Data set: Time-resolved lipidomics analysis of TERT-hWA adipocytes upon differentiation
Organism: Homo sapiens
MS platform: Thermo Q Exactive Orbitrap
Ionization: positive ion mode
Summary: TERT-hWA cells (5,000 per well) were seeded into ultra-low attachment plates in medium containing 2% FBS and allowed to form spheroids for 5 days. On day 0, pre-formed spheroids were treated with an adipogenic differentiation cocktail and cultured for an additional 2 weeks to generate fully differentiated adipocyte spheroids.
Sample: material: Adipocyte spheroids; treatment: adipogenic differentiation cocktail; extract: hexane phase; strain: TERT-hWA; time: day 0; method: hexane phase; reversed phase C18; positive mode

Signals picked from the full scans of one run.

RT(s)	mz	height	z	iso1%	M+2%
466	306.192	4.6e4	-	-	-
466	303.290	3.6e4	-	-	-
466	702.537	3.5e4	-	-	-
466	456.405	3.4e4	-	-	-
466	327.382	3.2e4	-	-	-
469	893.686	9.9e4	1	61	-
469	442.390	5.6e4	-	-	-
469	360.238	3.6e4	-	-	-
469	767.783	3.1e4	-	-	-
471	463.320	1.8e5	1	29	-
471	544.437	1.5e5	-	-	-
471	321.206	3.1e4	-	-	-
474	399.348	4.5e4	-	-	-
474	489.876	3.9e4	-	-	-
474	631.810	3.8e4	-	-	-
474	742.763	3.7e4	-	-	-
474	400.904	3.6e4	-	-	-
474	486.798	3.1e4	-	-	-
477	873.623	4.1e4	-	-	-
477	259.206	3.0e4	-	-	-
479	496.380	1.0e5	-	-	-
479	352.358	9.0e4	-	-	-
479	448.437	6.9e4	-	-	-
479	427.368	4.3e4	-	-	-
479	281.211	4.0e4	-	-	-
479	385.873	3.0e4	-	-	-
482	448.275	9.8e4	-	-	-
482	506.367	5.3e4	-	-	-
485	558.359	2.3e5	-	-	-
485	461.307	1.9e5	1	38	-
485	535.283	1.7e5	-	-	-
485	392.266	2.7e4	-	-	-
487	604.438	9.2e4	-	-	-
487	317.886	3.2e4	-	-	-
487	496.828	3.1e4	-	-	-
487	368.872	3.0e4	-	-	-
487	433.365	2.9e4	-	-	-
490	777.814	3.2e4	-	-	-
492	544.458	1.9e5	1	40	-
492	722.492	1.8e5	-	-	-
492	537.357	9.1e4	-	-	-
492	348.348	3.3e4	-	-	-
495	686.183	2.2e5	1	68	47
495	571.380	1.5e5	1	41	-
495	393.340	7.3e4	-	-	-
495	405.335	4.8e4	-	-	-
495	431.238	3.6e4	-	-	-
498	475.379	1.8e5	-	-	-
498	462.148	5.6e4	-	-	-
498	336.239	2.9e4	-	-	-
498	283.176	2.7e4	-	-	-
501	490.394	2.1e5	1	29	-
501	654.248	1.5e5	1	59	35
501	445.336	5.5e4	-	-	-
501	513.336	5.1e4	-	-	-
501	483.292	4.3e4	-	-	-
501	419.349	3.0e4	-	-	-
503	309.168	3.2e4	-	-	-
503	283.191	3.2e4	-	-	-
506	497.361	2.0e5	1	35	-
506	586.364	7.3e4	-	-	-
506	476.383	6.1e4	-	-	-
506	578.374	5.9e4	-	-	-
506	371.102	3.6e4	-	-	-
506	844.794	3.1e4	-	-	-
506	330.170	2.4e4	-	-	-
509	535.283	1.5e5	-	-	-
509	585.359	1.1e5	-	-	-
509	434.306	9.4e4	-	-	-
509	409.273	4.2e4	-	-	-
509	262.888	2.8e4	-	-	-
511	558.359	1.5e5	-	-	-
511	332.332	5.8e4	-	-	-
511	290.160	3.2e4	-	-	-
511	257.100	3.0e4	-	-	-
514	569.386	1.9e5	-	-	-
514	564.430	1.3e5	-	-	-
514	514.448	1.2e5	-	-	-
514	724.508	1.1e5	1	48	-
514	679.450	6.6e4	-	-	-
514	696.476	5.8e4	-	-	-
514	701.432	3.8e4	-	-	-
514	489.877	3.4e4	-	-	-
517	322.296	2.8e4	-	-	-
519	461.306	1.2e5	1	38	-
522	677.471	1.2e5	-	-	-
522	404.411	6.2e4	-	-	-
522	548.526	6.0e4	-	-	-
522	830.809	3.2e4	-	-	-
525	722.529	1.2e5	-	-	-
525	348.239	3.1e4	-	-	-
525	319.224	2.6e4	-	-	-
528	273.139	3.1e4	-	-	-
528	344.207	3.1e4	-	-	-
528	252.181	3.0e4	-	-	-
528	307.857	2.7e4	-	-	-
530	1194.821	2.3e5	1	92	-
530	420.260	3.5e4	-	-	-
530	418.811	2.6e4	-	-	-
533	609.396	1.5e5	-	-	-
533	481.474	5.1e4	-	-	-
533	511.377	4.9e4	-	-	-
533	476.906	3.2e4	-	-	-
536	383.332	8.4e4	-	-	-
536	654.454	6.9e4	-	-	-
536	489.395	6.0e4	-	-	-
536	534.453	4.0e4	-	-	-
536	430.390	3.2e4	-	-	-
536	317.886	3.1e4	-	-	-
538	422.343	2.1e5	-	-	-
538	662.479	1.2e5	-	-	-
538	309.284	2.6e4	-	-	-
538	328.249	2.5e4	-	-	-
541	631.474	9.3e4	-	-	-
541	494.335	3.9e4	-	-	-
544	458.421	3.7e4	-	-	-
544	326.254	2.8e4	-	-	-
544	297.169	2.7e4	-	-	-
547	778.506	8.9e4	-	-	-
547	482.422	8.9e4	-	-	-
547	510.453	6.6e4	-	-	-
547	283.176	2.9e4	-	-	-
547	482.289	2.7e4	-	-	-
549	352.103	3.7e4	-	-	-
549	252.181	2.8e4	-	-	-
552	700.495	9.9e4	-	-	-
552	823.513	9.6e4	-	-	-
552	286.275	3.6e4	-	-	-
552	317.136	3.2e4	-	-	-
552	332.006	2.7e4	-	-	-
555	607.392	1.8e5	-	-	-
555	629.373	1.2e5	-	-	-
555	845.495	1.2e5	1	58	-
555	729.450	7.3e4	-	-	-
555	708.513	4.3e4	-	-	-
555	444.406	3.3e4	-	-	-
555	325.200	2.8e4	-	-	-
557	624.419	1.4e5	1	47	-
557	604.401	1.3e5	-	-	-
557	632.432	9.4e4	-	-	-
557	504.500	5.9e4	-	-	-
557	479.395	3.6e4	-	-	-
557	408.333	3.3e4	-	-	-
560	631.497	2.0e5	1	39	-
560	713.458	1.3e5	1	62	-
560	302.233	3.7e4	-	-	-
563	350.988	5.8e4	-	-	-
563	346.347	3.5e4	-	-	-
563	672.527	2.8e4	-	-	-
566	760.202	1.4e5	1	65	-
568	672.500	1.8e5	1	47	-
568	710.492	1.5e5	-	-	-
568	602.422	1.2e5	-	-	-
568	715.445	1.1e5	-	-	-
568	644.468	1.0e5	-	-	-
568	659.486	5.7e4	-	-	-
568	666.604	4.6e4	-	-	-
568	525.393	4.5e4	-	-	-
568	565.388	4.3e4	-	-	-
568	585.477	2.8e4	-	-	-
571	610.409	2.0e5	1	44	-
571	959.660	1.0e5	-	-	-
571	572.489	1.0e5	-	-	-
571	305.136	8.6e4	-	-	-
571	300.181	4.2e4	-	-	-
571	399.179	4.1e4	-	-	-
571	381.342	3.4e4	-	-	-
571	393.288	3.2e4	-	-	-
571	297.131	3.0e4	-	-	-
571	366.264	2.9e4	-	-	-
574	640.589	7.5e4	-	-	-
574	728.267	6.7e4	-	-	-
574	888.767	3.7e4	-	-	-
574	265.180	3.5e4	-	-	-
574	336.239	3.1e4	-	-	-
574	432.920	2.9e4	-	-	-
576	507.348	1.1e5	-	-	-
576	893.597	8.1e4	-	-	-
576	888.642	7.2e4	-	-	-
576	576.443	7.1e4	-	-	-
576	331.203	5.7e4	-	-	-
576	503.410	4.4e4	-	-	-
576	319.285	3.1e4	-	-	-
576	439.872	2.9e4	-	-	-
576	544.894	2.8e4	-	-	-
579	581.397	9.6e4	-	-	-
582	499.905	6.8e4	-	-	-
582	283.116	3.1e4	-	-	-
582	281.137	3.1e4	-	-	-
584	327.382	3.4e4	-	-	-
584	431.239	3.2e4	-	-	-
584	625.851	3.0e4	-	-	-
584	308.207	2.9e4	-	-	-
587	351.100	1.9e5	-	-	-
587	261.110	5.9e4	-	-	-
587	433.366	5.6e4	-	-	-
587	316.176	3.4e4	-	-	-
587	1032.774	2.9e4	-	-	-
587	279.180	2.9e4	-	-	-
590	255.059	2.3e5	-	-	-
590	532.471	7.0e4	-	-	-
590	510.489	6.6e4	-	-	-
590	383.332	6.3e4	-	-	-
590	293.196	4.4e4	-	-	-
590	344.207	3.2e4	-	-	-
592	311.147	6.6e4	-	-	-
592	325.200	3.3e4	-	-	-
592	322.296	2.9e4	-	-	-
592	374.254	2.8e4	-	-	-
595	539.408	1.7e5	-	-	-
595	558.487	1.4e5	-	-	-
595	536.505	1.0e5	-	-	-
595	309.204	6.5e4	-	-	-
595	327.142	6.0e4	-	-	-
595	555.382	5.1e4	-	-	-
595	348.239	3.3e4	-	-	-
595	974.815	3.2e4	-	-	-
595	422.385	3.0e4	-	-	-
595	443.335	2.9e4	-	-	-
595	356.910	2.6e4	-	-	-
598	525.301	1.1e5	-	-	-
598	526.305	6.3e4	-	-	-
598	385.347	5.6e4	-	-	-
598	271.190	3.0e4	-	-	-
598	582.864	2.9e4	-	-	-
600	425.400	5.6e4	-	-	-
603	447.381	6.8e4	-	-	-
603	470.458	5.4e4	-	-	-
603	349.061	5.1e4	-	-	-
603	309.284	4.1e4	-	-	-
603	442.427	4.1e4	-	-	-
606	517.426	1.6e5	1	34	-
606	580.495	1.1e5	-	-	-
606	540.412	8.4e4	-	-	-
606	271.033	7.2e4	-	-	-
606	271.116	7.2e4	-	-	-
606	563.487	5.5e4	-	-	-
606	391.108	4.8e4	-	-	-
606	460.473	4.7e4	-	-	-
606	303.290	3.9e4	-	-	-
606	830.809	3.5e4	-	-	-
606	400.234	3.3e4	-	-	-
608	692.482	9.1e4	-	-	-
608	647.424	7.9e4	1	55	-
608	360.363	6.9e4	-	-	-
608	320.244	3.1e4	-	-	-
608	332.840	3.1e4	-	-	-
608	265.143	3.0e4	-	-	-
608	496.827	2.9e4	-	-	-
611	998.291	2.3e5	1	89	86
611	615.430	8.2e4	-	-	-
611	742.763	4.0e4	-	-	-
611	476.906	3.8e4	-	-	-
611	253.216	3.1e4	-	-	-
611	271.227	2.7e4	-	-	-
614	295.227	4.3e4	-	-	-
614	560.424	3.7e4	-	-	-
616	317.115	1.1e5	-	-	-
616	569.401	4.9e4	-	-	-
616	385.154	4.5e4	-	-	-
616	326.269	4.2e4	-	-	-
616	615.488	4.0e4	-	-	-
616	333.000	3.1e4	-	-	-
619	531.487	2.1e5	1	39	-
619	554.563	2.0e5	1	39	-
619	836.584	1.6e5	1	63	-
619	641.839	6.4e4	-	-	-
619	348.991	6.0e4	-	-	-
619	369.189	4.7e4	-	-	-
619	702.538	3.9e4	-	-	-
619	520.438	2.8e4	-	-	-
622	813.508	7.5e4	1	64	-
622	762.821	5.4e4	-	-	-
622	269.075	5.0e4	-	-	-
622	324.275	3.1e4	-	-	-
625	672.500	1.1e5	-	-	-
625	269.136	7.4e4	-	-	-
625	267.121	7.3e4	-	-	-
625	339.142	6.0e4	-	-	-
625	252.998	4.1e4	-	-	-
625	271.153	3.9e4	-	-	-
627	576.500	2.1e5	-	-	-
627	736.610	1.7e5	1	55	-
627	285.131	5.6e4	-	-	-
627	313.162	5.6e4	-	-	-
627	546.344	4.2e4	-	-	-
627	257.100	3.5e4	-	-	-
627	334.837	3.3e4	-	-	-
630	337.253	2.2e5	-	-	-
630	714.584	1.6e5	-	-	-
630	635.445	1.6e5	1	51	-
630	686.552	1.3e5	1	47	-
630	392.307	1.3e5	-	-	-
630	589.389	1.2e5	-	-	-
630	700.568	1.0e5	-	-	-
630	384.208	7.8e4	-	-	-
630	341.158	6.4e4	-	-	-
630	613.463	5.5e4	-	-	-
630	299.147	5.2e4	-	-	-
630	709.826	4.8e4	-	-	-
630	268.155	4.3e4	-	-	-
630	268.176	4.2e4	-	-	-
630	385.184	4.1e4	-	-	-
630	258.171	3.9e4	-	-	-
630	283.116	3.9e4	-	-	-
630	297.131	3.8e4	-	-	-
630	495.834	3.6e4	-	-	-
630	316.249	3.4e4	-	-	-
630	312.230	3.1e4	-	-	-
633	518.458	1.5e5	-	-	-
633	329.158	6.5e4	-	-	-
633	429.262	6.3e4	-	-	-
633	475.415	5.5e4	-	-	-
633	295.116	5.1e4	-	-	-
633	283.152	4.8e4	-	-	-
633	562.542	4.7e4	-	-	-
633	411.173	4.3e4	-	-	-
633	406.330	4.2e4	-	-	-
633	352.234	4.0e4	-	-	-
633	313.236	3.9e4	-	-	-
633	343.173	3.9e4	-	-	-
633	420.260	3.9e4	-	-	-
633	352.248	3.9e4	-	-	-
633	390.249	3.7e4	-	-	-
633	330.264	3.2e4	-	-	-
635	520.474	1.2e5	-	-	-
635	834.221	1.1e5	1	52	-
635	428.200	5.8e4	-	-	-
635	548.506	5.1e4	-	-	-
635	325.163	4.4e4	-	-	-
635	327.179	4.4e4	-	-	-
635	295.152	4.4e4	-	-	-
635	323.147	4.4e4	-	-	-
635	414.313	4.2e4	-	-	-
635	276.217	4.0e4	-	-	-
635	309.131	3.9e4	-	-	-
635	516.427	3.7e4	-	-	-
635	489.877	3.3e4	-	-	-
635	281.165	3.3e4	-	-	-
635	631.810	3.2e4	-	-	-
638	299.111	1.9e5	-	-	-
638	562.484	1.7e5	-	-	-
638	590.516	1.1e5	-	-	-
638	582.474	1.1e5	-	-	-
638	577.503	8.7e4	-	-	-
638	545.458	5.0e4	-	-	-
638	302.233	3.9e4	-	-	-
638	294.264	3.6e4	-	-	-
641	302.145	1.3e5	-	-	-
641	567.439	1.2e5	-	-	-
641	425.216	9.0e4	-	-	-
641	376.233	4.3e4	-	-	-
643	604.381	2.0e5	-	-	-
643	748.456	1.2e5	1	59	-
643	260.150	4.4e4	-	-	-
646	731.429	9.4e4	-	-	-
646	572.488	7.7e4	-	-	-
646	541.451	4.7e4	-	-	-
649	743.392	2.2e5	-	-	-
649	777.569	1.8e5	-	-	-
649	824.523	1.8e5	1	48	-
649	957.385	1.7e5	-	-	-
649	889.396	1.7e5	1	51	-
649	706.495	1.4e5	1	66	-
649	552.302	1.3e5	-	-	-
649	749.539	1.1e5	-	-	-
649	670.411	8.8e4	-	-	-
649	468.891	6.7e4	-	-	-
649	834.766	6.3e4	-	-	-
649	304.894	5.6e4	-	-	-
652	685.374	1.6e5	-	-	-
652	551.306	1.6e5	-	-	-
652	810.571	1.5e5	-	-	-
652	835.523	1.1e5	-	-	-
652	685.387	1.1e5	-	-	-
652	1070.756	1.0e5	-	-	-
652	963.588	9.8e4	-	-	-
652	495.235	9.1e4	-	-	-
652	964.785	9.0e4	-	-	-
652	579.381	5.8e4	-	-	-
654	708.595	1.2e5	-	-	-
654	818.782	9.3e4	-	-	-
654	393.289	9.1e4	-	-	-
654	462.147	7.7e4	-	-	-
657	997.570	8.2e4	-	-	-
657	670.151	7.7e4	-	-	-
657	400.828	7.5e4	-	-	-
657	448.351	4.7e4	-	-	-
657	352.233	4.6e4	-	-	-
657	495.834	4.4e4	-	-	-
660	849.602	1.5e5	1	64	-
660	476.906	3.7e4	-	-	-
662	563.822	4.5e4	-	-	-
662	844.794	3.6e4	-	-	-
662	276.181	3.3e4	-	-	-
665	566.479	2.0e5	-	-	-
665	808.551	1.2e5	-	-	-
665	571.436	1.1e5	-	-	-
665	594.511	7.6e4	-	-	-
665	276.119	5.2e4	-	-	-
